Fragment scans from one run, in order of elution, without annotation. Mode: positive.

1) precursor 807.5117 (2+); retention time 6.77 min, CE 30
{"mz_values": [309.2787, 310.2820, 349.1850, 393.2086, 437.2354, 481.2620, 525.2886, 1287.7153, 1288.7195, 1289.7175, 1331.7532, 1332.7537, 1375.8629, 1419.8776], "intensity_values": [1.000, 0.200, 0.067, 0.068, 0.084, 0.098, 0.079, 0.592, 0.369, 0.114, 0.243, 0.152, 0.067, 0.080]}

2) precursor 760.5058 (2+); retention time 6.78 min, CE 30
{"mz_values": [184.0733, 309.2787], "intensity_values": [1.000, 0.174]}

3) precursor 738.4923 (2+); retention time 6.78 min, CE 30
{"mz_values": [177.1120, 305.2468, 306.2500, 309.2787, 310.2820, 433.2319], "intensity_values": [0.112, 0.056, 0.055, 1.000, 0.168, 0.090]}

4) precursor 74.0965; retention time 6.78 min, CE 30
{"mz_values": [46.0651, 74.0965], "intensity_values": [0.044, 1.000]}

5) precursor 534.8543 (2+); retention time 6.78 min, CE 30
{"mz_values": [133.0862, 311.2945, 312.2978, 741.3879, 742.3907, 785.4139, 786.4172, 831.5453, 875.5693, 876.5733, 919.5958, 1047.6473, 1051.6733, 1052.6812], "intensity_values": [0.067, 1.000, 0.155, 0.935, 0.284, 0.358, 0.107, 0.114, 0.148, 0.053, 0.122, 0.128, 0.176, 0.094]}

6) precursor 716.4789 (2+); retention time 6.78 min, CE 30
{"mz_values": [177.1126, 239.1482, 239.2365, 282.2794, 306.2793, 309.2788, 310.2826, 313.2736, 341.3057, 575.5054], "intensity_values": [0.100, 0.042, 0.054, 0.228, 0.777, 1.000, 0.134, 0.662, 0.049, 0.066]}

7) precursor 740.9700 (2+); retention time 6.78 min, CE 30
{"mz_values": [306.2793, 307.2828, 309.2787, 310.2827, 337.2748, 437.2388, 481.2617, 1155.6361, 1156.6390, 1199.6659, 1200.6636, 1243.7775, 1331.8214, 1463.9052], "intensity_values": [1.000, 0.118, 0.952, 0.167, 0.075, 0.095, 0.083, 0.627, 0.245, 0.322, 0.167, 0.057, 0.055, 0.104]}

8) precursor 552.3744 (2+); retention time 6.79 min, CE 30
{"mz_values": [123.1171, 133.0861, 155.0703, 177.1120, 307.2634, 308.2670, 383.1407, 384.1442, 439.2034, 440.2068, 441.2112, 495.2659, 496.2694, 497.2721], "intensity_values": [0.075, 0.327, 0.076, 0.083, 0.471, 0.093, 0.066, 0.130, 0.168, 0.554, 0.073, 0.104, 1.000, 0.171]}

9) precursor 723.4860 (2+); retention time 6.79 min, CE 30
{"mz_values": [177.1108, 306.2788, 309.2785, 313.2743, 495.2658, 496.2677, 551.3284, 552.3323, 607.3917, 608.3935, 663.4554, 705.5817], "intensity_values": [0.055, 0.064, 0.219, 0.068, 0.505, 0.042, 1.000, 0.115, 0.717, 0.070, 0.152, 0.070]}

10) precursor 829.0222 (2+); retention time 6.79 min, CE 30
{"mz_values": [165.1137, 166.0983, 184.0735, 309.2787, 310.2824, 393.2099, 437.2349, 525.2883, 648.6311, 1331.7416, 1332.7441, 1375.7823, 1376.7821, 1419.8828], "intensity_values": [0.089, 0.149, 0.098, 1.000, 0.172, 0.071, 0.091, 0.072, 0.092, 0.597, 0.284, 0.216, 0.100, 0.075]}

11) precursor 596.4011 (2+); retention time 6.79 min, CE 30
{"mz_values": [133.0859, 155.0704, 177.1121, 188.1071, 204.1018, 307.2631, 308.2669, 313.2724, 323.1517, 338.1747, 378.2048, 512.3147, 578.5869, 596.4084], "intensity_values": [0.370, 0.067, 0.112, 0.045, 1.000, 0.704, 0.107, 0.052, 0.150, 0.089, 0.071, 0.110, 0.201, 0.379]}

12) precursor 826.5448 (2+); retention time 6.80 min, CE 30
{"mz_values": [177.1120, 184.0733, 262.2524, 309.2788, 310.2822], "intensity_values": [0.112, 0.099, 0.047, 1.000, 0.155]}

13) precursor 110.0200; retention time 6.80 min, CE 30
{"mz_values": [42.0338, 68.9934, 69.9935, 77.9987, 78.9989, 82.9965, 87.0040, 88.0042, 89.0082, 90.0083, 98.0136, 99.0135, 110.0199], "intensity_values": [0.175, 0.081, 0.030, 0.687, 0.217, 0.046, 0.344, 0.275, 0.165, 0.082, 0.074, 0.031, 1.000]}

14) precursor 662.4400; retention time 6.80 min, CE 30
{"mz_values": [439.2029, 495.2653, 551.3282, 607.3910], "intensity_values": [0.229, 1.000, 0.369, 0.062]}

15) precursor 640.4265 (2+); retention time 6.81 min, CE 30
{"mz_values": [133.0860, 155.0704, 177.1118, 245.2250, 264.2685, 282.2792, 300.2895, 307.2631, 308.2662, 309.2787, 318.3001, 604.6003, 621.6013, 622.6121], "intensity_values": [0.586, 0.120, 0.154, 0.050, 0.131, 0.202, 0.215, 1.000, 0.140, 0.049, 0.084, 0.068, 0.053, 0.477]}

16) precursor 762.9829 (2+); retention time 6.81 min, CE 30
{"mz_values": [184.0732, 185.0768, 186.0780, 309.2787, 310.2816, 457.2323, 495.2660, 551.3282, 607.3906, 608.3940, 1199.6620, 1200.6641, 1243.6907, 1244.6959], "intensity_values": [1.000, 0.185, 0.082, 0.587, 0.082, 0.131, 0.129, 0.190, 0.141, 0.052, 0.405, 0.180, 0.195, 0.082]}

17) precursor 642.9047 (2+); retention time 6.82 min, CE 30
{"mz_values": [307.2631, 308.2659, 741.3716, 829.4268, 959.5938, 961.5187, 962.5204, 1003.6164, 1005.5419, 1006.5452, 1047.6447, 1091.6641, 1092.6720, 1135.6875], "intensity_values": [0.677, 0.098, 0.082, 0.109, 0.098, 1.000, 0.405, 0.106, 0.256, 0.113, 0.177, 0.128, 0.082, 0.121]}

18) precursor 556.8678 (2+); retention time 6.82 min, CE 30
{"mz_values": [133.0860, 307.2633, 311.2945, 785.4131, 789.4444, 790.4481, 829.4377, 833.4713, 834.4738, 875.5703, 919.5959, 963.6234, 1091.6727, 1095.7013], "intensity_values": [0.341, 0.410, 0.534, 0.377, 1.000, 0.282, 0.115, 0.447, 0.143, 0.129, 0.169, 0.133, 0.232, 0.172]}

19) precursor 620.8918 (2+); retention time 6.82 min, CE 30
{"mz_values": [133.0859, 177.1121, 264.2690, 307.2631, 308.2661, 785.4040, 917.4917, 918.4960, 959.5974, 961.5180, 962.5225, 1003.6158, 1047.6431, 1091.6715], "intensity_values": [0.236, 0.072, 0.073, 0.649, 0.117, 0.084, 1.000, 0.332, 0.076, 0.277, 0.108, 0.133, 0.131, 0.087]}

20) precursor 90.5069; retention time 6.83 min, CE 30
{"mz_values": [44.0495, 72.0808], "intensity_values": [1.000, 0.050]}

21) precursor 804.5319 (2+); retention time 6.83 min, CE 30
{"mz_values": [177.1120, 184.0730, 309.2786, 310.2820, 623.6155, 624.6196, 804.5350], "intensity_values": [0.092, 0.092, 1.000, 0.146, 0.087, 0.051, 0.230]}

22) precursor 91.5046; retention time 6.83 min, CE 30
{"mz_values": [45.0529, 47.9045, 50.0184, 76.8818, 82.8714], "intensity_values": [1.000, 0.734, 0.723, 0.758, 0.780]}

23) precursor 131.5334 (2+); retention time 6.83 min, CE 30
{"mz_values": [78.9989, 86.0964, 88.0042, 90.5069, 91.0089, 91.5046, 99.5122, 100.5098, 111.0201, 111.5219, 112.0178, 131.5334], "intensity_values": [0.106, 0.305, 0.110, 0.727, 0.048, 0.092, 0.538, 0.062, 1.000, 0.088, 0.114, 0.131]}

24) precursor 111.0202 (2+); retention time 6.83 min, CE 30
{"mz_values": [69.9937, 78.9990, 83.9968, 88.0042, 90.5069, 91.0089, 91.5046, 99.5122, 100.5098, 111.0202, 115.9641, 131.5334, 133.9746, 138.9801], "intensity_values": [0.065, 0.443, 0.129, 0.230, 1.000, 0.085, 0.100, 0.565, 0.044, 0.681, 0.105, 0.070, 0.066, 0.074]}

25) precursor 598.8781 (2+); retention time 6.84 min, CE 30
{"mz_values": [133.0861, 177.1120, 263.2364, 307.2630, 308.2665, 873.4661, 874.4689, 915.5663, 917.4918, 918.4932, 959.5933, 1003.6144, 1047.6459, 1179.7172], "intensity_values": [0.310, 0.101, 0.100, 0.661, 0.125, 1.000, 0.292, 0.086, 0.376, 0.108, 0.131, 0.142, 0.114, 0.089]}

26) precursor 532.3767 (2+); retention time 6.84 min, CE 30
{"mz_values": [121.1012, 123.1170, 131.0702, 133.0860, 177.1120, 307.2632, 308.2661, 311.2946, 312.2978, 741.3876, 785.4124, 871.5380, 915.5650, 1047.6495], "intensity_values": [0.086, 0.142, 0.101, 0.969, 0.249, 1.000, 0.132, 0.767, 0.113, 0.700, 0.515, 0.145, 0.091, 0.222]}

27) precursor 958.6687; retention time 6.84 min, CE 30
{"mz_values": [133.0859, 311.2944], "intensity_values": [0.088, 1.000]}

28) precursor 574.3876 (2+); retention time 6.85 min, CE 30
{"mz_values": [121.1013, 123.1169, 125.0593, 131.0705, 133.0859, 135.1165, 137.1326, 155.0706, 175.0964, 177.1120, 292.2989, 307.2631, 308.2663, 309.2782], "intensity_values": [0.050, 0.104, 0.045, 0.071, 0.554, 0.055, 0.049, 0.120, 0.049, 0.140, 0.067, 1.000, 0.153, 0.042]}

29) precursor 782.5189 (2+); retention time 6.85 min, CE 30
{"mz_values": [177.1120, 184.0735, 264.2682, 309.2788, 310.2820, 311.2931], "intensity_values": [0.102, 0.236, 0.069, 1.000, 0.185, 0.047]}

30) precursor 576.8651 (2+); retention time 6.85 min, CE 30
{"mz_values": [123.1169, 133.0861, 307.2631, 308.2664, 334.2414, 352.2510, 829.4398, 830.4436, 873.4656, 874.4696, 915.5618, 959.5914, 1003.6165, 1135.6949], "intensity_values": [0.116, 0.323, 0.782, 0.153, 0.161, 0.141, 1.000, 0.326, 0.468, 0.135, 0.107, 0.175, 0.118, 0.119]}

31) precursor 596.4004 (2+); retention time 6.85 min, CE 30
{"mz_values": [131.0703, 133.0860, 134.0892, 137.1326, 155.0700, 175.0964, 177.1123, 204.1018, 205.1052, 245.2252, 263.2362, 307.2631, 308.2665, 309.2757], "intensity_values": [0.081, 0.718, 0.087, 0.049, 0.150, 0.054, 0.183, 0.247, 0.086, 0.057, 0.046, 1.000, 0.473, 0.076]}

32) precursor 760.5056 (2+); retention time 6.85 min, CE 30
{"mz_values": [184.0733, 309.2787], "intensity_values": [1.000, 0.126]}

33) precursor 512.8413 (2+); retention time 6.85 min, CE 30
{"mz_values": [133.0859, 307.2629, 311.2943, 697.3616, 698.3640, 701.3922, 702.3940, 741.3863, 745.4183, 746.4207, 831.5400, 1003.6179, 1007.6459, 1008.6547], "intensity_values": [0.270, 0.361, 0.769, 0.709, 0.177, 1.000, 0.229, 0.371, 0.697, 0.200, 0.205, 0.383, 0.478, 0.240]}

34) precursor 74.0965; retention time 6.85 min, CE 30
{"mz_values": [46.0651, 74.0964], "intensity_values": [0.044, 1.000]}

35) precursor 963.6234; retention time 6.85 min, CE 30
{"mz_values": [107.0613, 107.0714, 963.6213], "intensity_values": [0.007, 0.046, 1.000]}

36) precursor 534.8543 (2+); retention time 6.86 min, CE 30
{"mz_values": [133.0862, 307.2634, 309.2797, 311.2941, 741.3876, 745.4189, 746.4219, 785.4084, 789.4457, 790.4502, 875.5677, 1047.6438, 1051.6740, 1052.6727], "intensity_values": [0.184, 0.433, 0.105, 0.324, 0.278, 1.000, 0.278, 0.100, 0.579, 0.154, 0.123, 0.149, 0.202, 0.111]}

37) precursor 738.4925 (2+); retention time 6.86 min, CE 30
{"mz_values": [177.1123, 309.2789, 310.2819, 433.2320, 457.2308], "intensity_values": [0.107, 1.000, 0.158, 0.160, 0.052]}

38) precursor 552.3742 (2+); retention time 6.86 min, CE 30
{"mz_values": [121.1012, 123.1168, 133.0859, 155.0702, 177.1118, 245.2264, 307.2630, 308.2668, 383.1414, 384.1437, 439.2023, 440.2060, 495.2658, 496.2692], "intensity_values": [0.069, 0.103, 0.562, 0.131, 0.147, 0.066, 0.901, 0.131, 0.063, 0.110, 0.148, 0.478, 0.144, 1.000]}

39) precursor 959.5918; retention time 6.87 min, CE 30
{"mz_values": [133.0858, 307.2628, 311.2941, 312.2975, 959.5903], "intensity_values": [0.065, 0.039, 0.516, 0.166, 1.000]}

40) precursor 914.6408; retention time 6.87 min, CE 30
{"mz_values": [99.0440, 133.0858, 311.2942, 312.2975], "intensity_values": [0.047, 0.090, 1.000, 0.041]}

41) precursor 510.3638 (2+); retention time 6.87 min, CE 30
{"mz_values": [109.1009, 123.1170, 131.0703, 133.0859, 177.1119, 283.1753, 307.2630, 308.2666, 311.2942, 312.2960, 697.3596, 741.3860, 871.5345, 1003.6181], "intensity_values": [0.228, 0.126, 0.088, 1.000, 0.306, 0.091, 0.597, 0.087, 0.548, 0.080, 0.347, 0.349, 0.080, 0.167]}

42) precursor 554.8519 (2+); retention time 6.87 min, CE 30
{"mz_values": [123.1171, 133.0861, 307.2634, 308.2666, 785.4138, 786.4168, 829.4403, 830.4413, 871.5395, 915.5668, 916.5623, 959.5878, 1091.6683, 1092.6638], "intensity_values": [0.076, 0.221, 0.509, 0.130, 1.000, 0.385, 0.590, 0.214, 0.131, 0.144, 0.075, 0.117, 0.176, 0.102]}

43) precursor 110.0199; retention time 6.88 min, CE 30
{"mz_values": [42.0338, 68.9934, 77.9987, 78.9989, 82.9966, 87.0040, 88.0042, 89.0083, 90.0083, 98.0136, 110.0199], "intensity_values": [0.160, 0.084, 0.715, 0.206, 0.030, 0.326, 0.314, 0.163, 0.089, 0.070, 1.000]}

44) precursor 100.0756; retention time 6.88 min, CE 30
{"mz_values": [59.0604, 100.0756], "intensity_values": [0.034, 1.000]}

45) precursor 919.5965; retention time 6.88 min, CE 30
{"mz_values": [918.5731, 919.1078, 919.5947, 919.9787, 920.0723], "intensity_values": [0.006, 0.007, 1.000, 0.007, 0.008]}

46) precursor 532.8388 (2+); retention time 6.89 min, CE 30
{"mz_values": [123.1169, 133.0861, 307.2630, 308.2655, 741.3875, 742.3918, 785.4131, 786.4160, 827.5135, 871.5416, 872.5324, 915.5620, 1047.6431, 1048.6461], "intensity_values": [0.081, 0.165, 0.452, 0.126, 1.000, 0.375, 0.697, 0.266, 0.086, 0.139, 0.089, 0.108, 0.284, 0.164]}

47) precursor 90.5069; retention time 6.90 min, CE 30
{"mz_values": [44.0495, 50.0445], "intensity_values": [1.000, 0.044]}

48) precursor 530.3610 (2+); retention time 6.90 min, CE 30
{"mz_values": [111.0441, 121.1012, 123.1169, 131.0703, 133.0859, 134.0894, 137.1322, 155.0703, 173.0797, 175.0969, 177.1121, 245.2256, 307.2631, 308.2663], "intensity_values": [0.120, 0.066, 0.098, 0.081, 0.666, 0.062, 0.067, 0.158, 0.060, 0.066, 0.168, 0.090, 1.000, 0.207]}

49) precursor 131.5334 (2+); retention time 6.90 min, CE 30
{"mz_values": [78.9989, 86.0963, 88.0042, 90.5068, 91.0087, 91.5046, 99.5121, 100.5097, 111.0201, 111.5218, 112.0177, 131.5333], "intensity_values": [0.115, 0.285, 0.109, 0.781, 0.046, 0.100, 0.525, 0.068, 1.000, 0.077, 0.125, 0.124]}

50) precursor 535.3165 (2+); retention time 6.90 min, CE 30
{"mz_values": [133.0860, 281.0514, 299.0617, 307.2632, 311.2941, 312.2981, 535.3158, 745.4188, 746.4230, 789.4446, 790.4520, 1047.6432, 1048.6440, 1051.6747], "intensity_values": [0.084, 0.060, 0.038, 0.124, 0.108, 0.042, 1.000, 0.213, 0.080, 0.126, 0.045, 0.273, 0.128, 0.043]}

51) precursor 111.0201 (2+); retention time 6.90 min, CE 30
{"mz_values": [69.9936, 78.9989, 83.9968, 88.0042, 90.5069, 91.0090, 91.5046, 99.5122, 100.5098, 111.0202, 115.9640, 131.5334, 133.9746, 138.9799], "intensity_values": [0.049, 0.421, 0.136, 0.208, 1.000, 0.059, 0.096, 0.532, 0.042, 0.635, 0.116, 0.065, 0.059, 0.064]}

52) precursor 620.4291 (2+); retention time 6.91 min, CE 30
{"mz_values": [131.0709, 133.0860, 149.1335, 175.0964, 177.1118, 264.2692, 282.2793, 307.2631, 308.2658, 309.2787, 602.4591, 604.4729, 605.4791, 917.4877], "intensity_values": [0.054, 0.662, 0.048, 0.056, 0.222, 0.113, 0.075, 1.000, 0.139, 0.111, 0.118, 0.049, 0.102, 0.079]}

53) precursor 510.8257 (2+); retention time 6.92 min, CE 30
{"mz_values": [109.1012, 133.0860, 177.1120, 307.2630, 308.2662, 697.3615, 698.3644, 741.3878, 742.3919, 783.4875, 827.5115, 871.5416, 1003.6183, 1004.6220], "intensity_values": [0.199, 0.419, 0.110, 0.608, 0.109, 1.000, 0.265, 0.960, 0.274, 0.093, 0.151, 0.157, 0.453, 0.240]}

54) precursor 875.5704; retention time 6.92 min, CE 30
{"mz_values": [875.1213, 875.2119, 875.5688, 876.0195], "intensity_values": [0.007, 0.006, 1.000, 0.008]}

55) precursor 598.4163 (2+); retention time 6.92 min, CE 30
{"mz_values": [131.0709, 133.0859, 135.1172, 149.1326, 175.0965, 177.1121, 204.1015, 205.1055, 245.2265, 307.2632, 308.2665, 309.2779, 598.4125, 873.4644], "intensity_values": [0.068, 0.844, 0.058, 0.052, 0.053, 0.254, 0.062, 0.054, 0.060, 1.000, 0.122, 0.057, 0.082, 0.064]}

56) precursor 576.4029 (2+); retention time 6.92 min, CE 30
{"mz_values": [121.1012, 123.1169, 131.0704, 133.0859, 137.1323, 177.1120, 263.2373, 307.2631, 308.2667, 334.2405, 352.2511, 558.4553, 829.4418, 873.4745], "intensity_values": [0.077, 0.108, 0.088, 0.818, 0.069, 0.269, 0.060, 1.000, 0.155, 0.174, 0.170, 0.062, 0.125, 0.069]}

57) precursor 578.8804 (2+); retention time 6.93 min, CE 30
{"mz_values": [133.0859, 307.2632, 311.2948, 313.2728, 701.3939, 833.4710, 834.4745, 875.5698, 877.4981, 878.5004, 919.5977, 963.6223, 1007.6475, 1139.7260], "intensity_values": [0.207, 0.472, 0.187, 0.079, 0.089, 1.000, 0.291, 0.074, 0.400, 0.113, 0.104, 0.108, 0.073, 0.087]}

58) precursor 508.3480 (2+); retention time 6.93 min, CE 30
{"mz_values": [109.1011, 111.0440, 121.1009, 123.1167, 131.0703, 133.0859, 155.0704, 173.0810, 177.1118, 195.0030, 245.2259, 263.2371, 307.2630, 308.2659], "intensity_values": [0.241, 0.110, 0.100, 0.139, 0.061, 0.691, 0.221, 0.062, 0.150, 0.085, 0.109, 0.068, 1.000, 0.188]}

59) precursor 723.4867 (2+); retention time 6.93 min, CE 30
{"mz_values": [177.1120, 306.2777, 309.2787, 313.2748, 495.2657, 496.2668, 551.3285, 552.3295, 607.3906, 608.3956, 663.4554, 705.5798], "intensity_values": [0.051, 0.053, 0.266, 0.054, 0.506, 0.055, 1.000, 0.093, 0.687, 0.108, 0.168, 0.050]}

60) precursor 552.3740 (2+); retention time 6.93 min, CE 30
{"mz_values": [133.0860, 307.2632, 383.1409, 384.1444, 439.2034, 440.2066, 460.3706, 495.2657, 496.2695, 497.2749], "intensity_values": [0.128, 0.210, 0.065, 0.114, 0.182, 0.544, 0.049, 0.160, 1.000, 0.053]}

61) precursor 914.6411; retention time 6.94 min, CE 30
{"mz_values": [99.0440, 109.1012, 133.0859, 307.2631, 311.2943], "intensity_values": [0.048, 0.046, 0.202, 0.412, 1.000]}

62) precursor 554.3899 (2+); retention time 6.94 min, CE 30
{"mz_values": [121.1013, 123.1168, 131.0705, 133.0859, 137.1325, 147.1168, 175.0968, 177.1119, 245.2264, 263.2372, 307.2632, 308.2663, 785.4154, 829.4424], "intensity_values": [0.060, 0.093, 0.071, 0.870, 0.044, 0.050, 0.046, 0.265, 0.051, 0.051, 1.000, 0.148, 0.113, 0.051]}

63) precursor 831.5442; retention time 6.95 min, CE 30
{"mz_values": [184.0731, 650.6437, 831.5425], "intensity_values": [0.014, 0.008, 1.000]}

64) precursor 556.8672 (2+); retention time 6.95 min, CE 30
{"mz_values": [133.0860, 177.1118, 307.2631, 308.2665, 311.2943, 657.3668, 789.4455, 790.4473, 833.4716, 834.4744, 875.5719, 919.5933, 963.6199, 1095.7030], "intensity_values": [0.229, 0.067, 0.361, 0.077, 0.367, 0.072, 1.000, 0.255, 0.458, 0.131, 0.089, 0.093, 0.062, 0.094]}

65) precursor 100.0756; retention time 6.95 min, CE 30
{"mz_values": [59.0604, 100.0756], "intensity_values": [0.035, 1.000]}

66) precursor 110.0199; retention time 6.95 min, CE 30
{"mz_values": [42.0338, 68.9934, 77.9987, 78.9989, 82.9965, 83.9968, 87.0040, 88.0043, 89.0083, 90.0084, 98.0135, 110.0200], "intensity_values": [0.178, 0.107, 0.767, 0.235, 0.059, 0.039, 0.351, 0.247, 0.195, 0.084, 0.075, 1.000]}

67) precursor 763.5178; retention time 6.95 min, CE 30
{"mz_values": [101.0709, 184.0732], "intensity_values": [1.000, 0.132]}

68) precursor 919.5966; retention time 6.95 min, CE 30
{"mz_values": [918.5732, 919.1060, 919.5941, 919.9780, 920.0732], "intensity_values": [0.030, 0.007, 1.000, 0.007, 0.008]}

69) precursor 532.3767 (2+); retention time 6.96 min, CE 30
{"mz_values": [121.1012, 123.1171, 131.0704, 133.0860, 137.1324, 147.1168, 177.1120, 221.1389, 245.2253, 263.2360, 307.2633, 308.2672, 741.3859, 785.4156], "intensity_values": [0.064, 0.109, 0.072, 0.851, 0.058, 0.044, 0.240, 0.044, 0.065, 0.066, 1.000, 0.130, 0.104, 0.085]}

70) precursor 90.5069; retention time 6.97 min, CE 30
{"mz_values": [44.0495, 72.0807], "intensity_values": [1.000, 0.042]}

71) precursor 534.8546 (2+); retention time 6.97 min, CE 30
{"mz_values": [133.0860, 177.1122, 307.2631, 311.2943, 312.2975, 745.4194, 746.4216, 789.4457, 790.4476, 831.5477, 875.5704, 919.5955, 1051.6732, 1052.6775], "intensity_values": [0.333, 0.109, 0.374, 0.774, 0.159, 1.000, 0.279, 0.645, 0.170, 0.070, 0.101, 0.078, 0.185, 0.084]}

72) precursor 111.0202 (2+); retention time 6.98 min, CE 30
{"mz_values": [69.9936, 78.9990, 83.9967, 88.0042, 90.5069, 91.0089, 91.5046, 99.5122, 100.5095, 111.0202, 115.9640, 131.5335, 133.9745, 138.9799], "intensity_values": [0.061, 0.405, 0.131, 0.200, 1.000, 0.052, 0.094, 0.533, 0.040, 0.609, 0.105, 0.054, 0.056, 0.070]}

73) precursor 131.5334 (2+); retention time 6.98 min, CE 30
{"mz_values": [78.9989, 86.0964, 88.0042, 90.5069, 91.0089, 91.5046, 99.5122, 100.5098, 111.0201, 111.5218, 112.0177, 131.5334], "intensity_values": [0.109, 0.330, 0.106, 0.723, 0.047, 0.091, 0.540, 0.070, 1.000, 0.093, 0.143, 0.126]}

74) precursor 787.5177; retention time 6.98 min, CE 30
{"mz_values": [124.0869, 184.0732, 185.0768, 787.5167], "intensity_values": [0.037, 0.330, 0.021, 1.000]}

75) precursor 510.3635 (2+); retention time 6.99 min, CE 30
{"mz_values": [107.0857, 109.1012, 123.1166, 131.0704, 133.0860, 135.1170, 161.1323, 175.0969, 177.1120, 221.1381, 245.2257, 263.2378, 307.2631, 308.2664], "intensity_values": [0.067, 0.241, 0.115, 0.075, 1.000, 0.060, 0.064, 0.061, 0.310, 0.063, 0.106, 0.067, 0.931, 0.154]}

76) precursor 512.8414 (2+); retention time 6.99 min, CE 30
{"mz_values": [109.1013, 123.1172, 133.0861, 177.1121, 307.2635, 311.2946, 312.2980, 701.3930, 702.3959, 745.4202, 746.4233, 831.5411, 1007.6483, 1008.6507], "intensity_values": [0.124, 0.069, 0.271, 0.105, 0.361, 0.525, 0.101, 1.000, 0.258, 0.846, 0.207, 0.085, 0.291, 0.172]}

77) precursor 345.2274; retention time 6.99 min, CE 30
{"mz_values": [138.9878, 156.9983, 177.0397, 193.0346, 195.0502, 211.0452, 213.0611, 218.0662, 233.1023, 234.0610, 251.1126, 345.2279], "intensity_values": [0.101, 0.044, 1.000, 0.464, 0.411, 0.516, 0.047, 0.246, 0.170, 0.110, 0.041, 0.128]}

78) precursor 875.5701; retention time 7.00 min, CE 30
{"mz_values": [874.5590, 875.1205, 875.2117, 875.5689, 876.0169], "intensity_values": [0.012, 0.006, 0.005, 1.000, 0.007]}

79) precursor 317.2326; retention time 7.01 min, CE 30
{"mz_values": [57.0699, 150.0452, 151.0413, 166.0401, 167.0363, 183.0314, 185.0470, 192.0684, 201.0420, 207.1045, 208.0635, 223.0997, 239.0945, 248.1315], "intensity_values": [0.618, 0.254, 0.877, 0.280, 1.000, 0.713, 0.246, 0.509, 0.394, 0.553, 0.355, 0.517, 0.300, 0.340]}

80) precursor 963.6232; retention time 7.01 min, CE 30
{"mz_values": [107.0614, 107.0717, 133.0858, 311.2943, 312.2978, 963.6211], "intensity_values": [0.007, 0.045, 0.013, 0.097, 0.028, 1.000]}

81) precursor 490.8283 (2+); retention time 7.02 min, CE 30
{"mz_values": [109.1012, 121.1015, 123.1169, 133.0859, 307.2632, 311.2948, 657.3672, 658.3714, 701.3929, 702.3962, 787.5223, 831.5414, 963.6222, 964.6257], "intensity_values": [0.124, 0.045, 0.058, 0.081, 0.269, 0.046, 0.837, 0.201, 1.000, 0.260, 0.053, 0.064, 0.495, 0.228]}

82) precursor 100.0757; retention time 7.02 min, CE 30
{"mz_values": [59.0604, 100.0756], "intensity_values": [0.036, 1.000]}

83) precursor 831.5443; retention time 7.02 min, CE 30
{"mz_values": [184.0731, 650.6436, 831.5423], "intensity_values": [0.011, 0.007, 1.000]}

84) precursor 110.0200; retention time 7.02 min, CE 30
{"mz_values": [42.0338, 68.9934, 69.9937, 77.9987, 78.9989, 82.9965, 83.9967, 87.0040, 88.0042, 89.0082, 90.0082, 98.0137, 99.0132, 110.0199], "intensity_values": [0.225, 0.140, 0.043, 0.839, 0.373, 0.117, 0.068, 0.383, 0.383, 0.206, 0.089, 0.082, 0.044, 1.000]}

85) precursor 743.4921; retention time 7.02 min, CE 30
{"mz_values": [184.0733, 306.2785, 307.2828, 308.2935, 329.2495, 743.4906], "intensity_values": [0.013, 0.006, 0.006, 0.006, 0.005, 1.000]}

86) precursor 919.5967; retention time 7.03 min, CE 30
{"mz_values": [311.2942, 312.2974, 919.5945], "intensity_values": [0.021, 0.006, 1.000]}

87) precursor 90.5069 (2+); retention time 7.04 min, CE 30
{"mz_values": [44.0495], "intensity_values": [1.000]}

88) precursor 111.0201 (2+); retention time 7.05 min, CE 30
{"mz_values": [69.9936, 78.9990, 83.9967, 88.0042, 90.5069, 91.0079, 91.5046, 99.5122, 100.0141, 111.0202, 115.9640, 131.5339, 133.9745, 138.9800], "intensity_values": [0.055, 0.390, 0.157, 0.183, 1.000, 0.053, 0.075, 0.517, 0.045, 0.613, 0.123, 0.047, 0.062, 0.071]}

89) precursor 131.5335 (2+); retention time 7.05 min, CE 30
{"mz_values": [78.9989, 86.0964, 88.0042, 90.5069, 91.0089, 91.5046, 99.5122, 100.5098, 111.0201, 111.5218, 112.0178, 131.5334], "intensity_values": [0.105, 0.302, 0.123, 0.683, 0.040, 0.090, 0.538, 0.068, 1.000, 0.089, 0.129, 0.124]}

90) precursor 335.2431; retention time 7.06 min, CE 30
{"mz_values": [67.0541, 69.0702, 76.0524, 80.1165, 81.0699, 83.0860, 95.0856, 105.0696, 107.0858, 109.1015, 123.0798, 238.2173, 291.2311], "intensity_values": [0.381, 0.360, 0.330, 0.308, 1.000, 0.361, 0.976, 0.321, 0.498, 0.553, 0.355, 0.914, 0.589]}

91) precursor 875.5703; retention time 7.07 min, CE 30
{"mz_values": [311.2938, 875.5688], "intensity_values": [0.006, 1.000]}

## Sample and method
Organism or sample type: Lacticaseibacillus casei
Acquired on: Thermo Orbitrap Exploris 120
Medium: MRS
Dose: 1.5 mM
Treatment: hydrogen peroxide oxidative stress
Method: positive ion mode, reversed phase
Material: bacterial cells
Time: 2 hours
Genotype: wild type
Project: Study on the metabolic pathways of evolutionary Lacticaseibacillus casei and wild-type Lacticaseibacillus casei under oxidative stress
